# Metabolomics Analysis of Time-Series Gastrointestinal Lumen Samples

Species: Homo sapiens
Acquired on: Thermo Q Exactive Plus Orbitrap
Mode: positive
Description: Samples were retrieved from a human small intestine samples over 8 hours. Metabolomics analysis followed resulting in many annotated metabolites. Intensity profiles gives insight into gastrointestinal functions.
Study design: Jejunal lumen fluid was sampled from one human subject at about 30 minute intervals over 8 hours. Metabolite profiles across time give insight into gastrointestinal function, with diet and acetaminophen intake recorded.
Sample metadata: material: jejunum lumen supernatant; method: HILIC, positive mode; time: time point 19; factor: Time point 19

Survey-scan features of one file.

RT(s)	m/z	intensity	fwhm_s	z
339	92.037	3.1e5	6	-
339	625.387	2.0e5	3	1
339	63.929	1.8e5	2	-
339	596.304	1.5e5	2	-
339	86.129	1.4e5	3	-
340	68.130	4.3e5	4	-
340	84.126	4.1e5	4	-
340	526.266	2.3e5	2	-
340	602.311	1.8e5	3	-
340	169.258	1.6e6	3	1
341	199.083	1.0e6	3	-
341	181.073	4.3e5	3	-
341	298.187	1.4e5	3	-
341	214.033	6.6e5	9	-
341	160.201	2.7e5	3	-
341	221.065	1.8e5	3	-
342	214.081	1.3e6	76	-
342	468.310	3.0e5	2	-
342	312.131	3.0e5	3	-
342	279.171	2.7e5	3	-
342	243.048	1.5e5	3	-
342	165.114	1.8e5	18	-
342	77.037	1.7e5	8	-
343	214.102	1.1e6	56	1
343	247.145	2.8e5	2	-
343	102.128	1.3e6	6	-
343	214.030	5.3e5	3	1
343	142.004	2.2e5	20	-
343	89.060	1.7e5	24	-
343	88.112	1.0e6	2	-
343	60.045	9.2e5	2	-
343	78.042	1.4e5	4	-
344	80.948	1.6e5	8	-
344	556.332	7.7e5	2	1
344	509.360	1.9e5	4	-
344	578.314	1.6e5	2	1
344	464.302	1.1e6	4	1
345	88.112	1.0e6	6	-
345	77.039	1.8e6	2	-
345	214.148	6.9e5	9	1
345	110.060	1.7e5	3	-
346	118.087	6.9e5	24	1
346	214.033	6.6e5	7	-
346	214.151	4.2e5	2	1
346	486.284	2.7e5	5	1
346	481.328	3.9e5	2	-
347	85.132	1.5e6	4	-
347	462.323	1.5e5	3	1
347	77.039	1.7e6	1	-
347	104.107	5.7e5	1	-
347	118.087	8.0e5	4	-
347	247.167	5.6e5	42	1
347	301.153	3.9e5	3	-
347	444.381	2.2e5	36	-
347	480.333	1.7e5	3	-
347	60.045	9.8e5	2	-
347	214.036	3.4e5	2	-
347	103.956	2.2e5	39	-
347	317.127	1.3e5	3	-
348	90.092	8.6e5	2	-
348	466.300	4.8e5	2	-
348	581.294	4.2e5	2	1
348	482.326	2.6e5	2	-
348	60.058	2.4e5	15	-
348	501.337	2.3e5	2	-
348	488.281	2.2e5	3	-
348	483.328	1.4e5	2	-
349	466.318	1.5e5	3	1
349	78.042	1.4e5	14	-
349	181.034	7.2e5	3	-
349	95.049	5.1e5	9	-
349	203.016	5.1e5	4	-
349	214.150	5.0e5	1	-
349	497.275	4.8e5	3	1
349	210.124	4.3e5	3	1
349	430.365	1.3e5	12	-
350	475.293	1.6e6	3	1
350	60.045	1.1e6	5	-
350	480.310	2.5e5	2	-
351	88.112	9.5e5	5	-
351	77.090	2.1e5	2	-
351	60.058	1.6e5	2	-
352	232.155	2.0e6	3	1
352	488.276	7.7e5	2	1
352	100.051	2.9e5	3	-
352	454.294	2.0e5	2	-
352	510.258	1.6e5	2	-
353	344.255	6.1e5	3	1
353	214.150	5.3e5	4	-
353	214.035	5.0e5	3	-
353	366.237	1.4e5	2	-
353	84.081	6.0e5	4	-
353	111.092	5.7e5	51	-
353	60.064	5.7e5	13	-
353	60.058	1.9e5	13	-
353	127.123	3.5e5	4	-
354	554.393	3.1e5	3	1
354	335.138	1.9e5	2	-
354	89.079	1.7e5	37	-
354	130.098	1.3e5	4	-
354	313.156	1.1e6	3	1
355	77.039	1.8e6	3	-
355	254.223	1.4e5	13	-
355	198.177	1.9e5	3	-
355	60.045	8.7e5	1	-
355	100.077	1.5e5	7	-
355	298.116	5.5e5	3	1
355	101.079	5.1e5	8	-
355	61.040	3.8e5	3	-
355	166.073	1.7e5	3	-
356	102.128	1.0e6	4	-
356	60.045	1.0e6	6	-
356	111.092	5.8e5	5	-
356	80.948	2.1e5	9	-
356	223.989	2.0e5	38	-
357	214.067	2.0e5	14	-
357	214.116	1.5e5	6	-
357	116.107	1.3e5	13	-
357	528.377	1.0e6	2	1
357	104.107	3.0e5	9	-
357	481.402	1.9e5	2	1
357	550.359	1.5e5	2	-
358	102.128	1.1e6	3	-
359	61.040	3.8e5	2	-
359	158.030	1.3e5	3	-
359	118.087	7.9e5	2	-
359	112.051	1.8e5	3	-
359	384.193	8.7e5	3	1
359	252.035	4.8e5	8	-
359	406.175	2.3e5	3	-
359	142.004	1.7e5	5	-
360	466.318	7.4e5	3	1
360	214.147	6.4e5	11	-
360	134.118	4.4e5	3	-
360	95.049	4.2e5	5	-
360	140.156	3.3e5	3	-
360	488.300	3.1e5	3	1
360	448.307	2.0e5	3	1
360	483.344	1.4e5	3	-
360	514.285	2.3e5	2	1
360	511.376	2.0e5	3	1
361	88.112	8.1e5	2	-
361	214.036	4.8e5	5	-
361	531.311	2.2e5	2	1
361	102.128	1.0e6	2	-
361	214.068	1.5e5	7	-
362	92.037	4.0e5	2	-
362	74.060	3.1e5	3	-
362	196.180	1.3e5	5	-
362	84.081	4.1e5	5	-
362	61.040	3.8e5	4	-
362	129.077	1.7e5	20	-
362	274.017	3.3e5	11	-
363	101.079	4.6e5	5	-
363	77.039	1.8e6	8	-
363	102.128	9.8e5	7	-
363	88.112	7.7e5	3	-
363	746.483	1.7e5	2	1
364	118.087	9.9e5	9	-
364	84.081	3.5e5	3	-
364	430.296	6.3e5	2	1
364	61.040	3.5e5	2	-
364	304.188	2.1e5	2	-
364	133.080	1.8e5	3	-
365	265.119	5.8e5	3	1
365	95.049	4.1e5	8	-
365	528.264	4.1e5	2	1
365	452.279	2.1e5	2	1
365	310.177	1.9e5	3	-
365	287.101	1.6e5	2	-
365	142.997	1.6e5	42	-
365	147.077	1.4e5	2	-
365	231.111	1.3e5	1	-
365	146.981	6.9e5	15	-
365	817.521	1.1e6	2	1
365	214.150	4.1e5	1	-
365	214.036	4.0e5	3	-
366	111.092	6.5e5	5	-
366	101.079	4.8e5	2	-
366	61.040	3.5e5	5	-
366	60.045	8.8e5	1	-
366	182.068	1.9e5	2	-
367	163.133	9.6e5	11	-
367	77.039	1.5e6	2	-
367	214.032	6.5e5	8	-
367	235.120	2.3e5	3	-
367	113.108	4.1e5	21	-
367	60.058	1.6e5	10	-
368	124.087	2.0e5	9	-
368	160.134	2.0e5	3	-
368	88.112	8.4e5	4	-
368	60.045	7.9e5	2	-
368	111.092	7.6e5	3	-
368	139.123	5.4e5	24	-
368	84.081	3.4e5	10	-
369	142.004	1.9e5	4	-
369	547.343	3.7e5	2	1
369	530.316	1.7e5	2	-
369	161.092	1.5e5	2	-
369	141.959	1.4e5	28	-
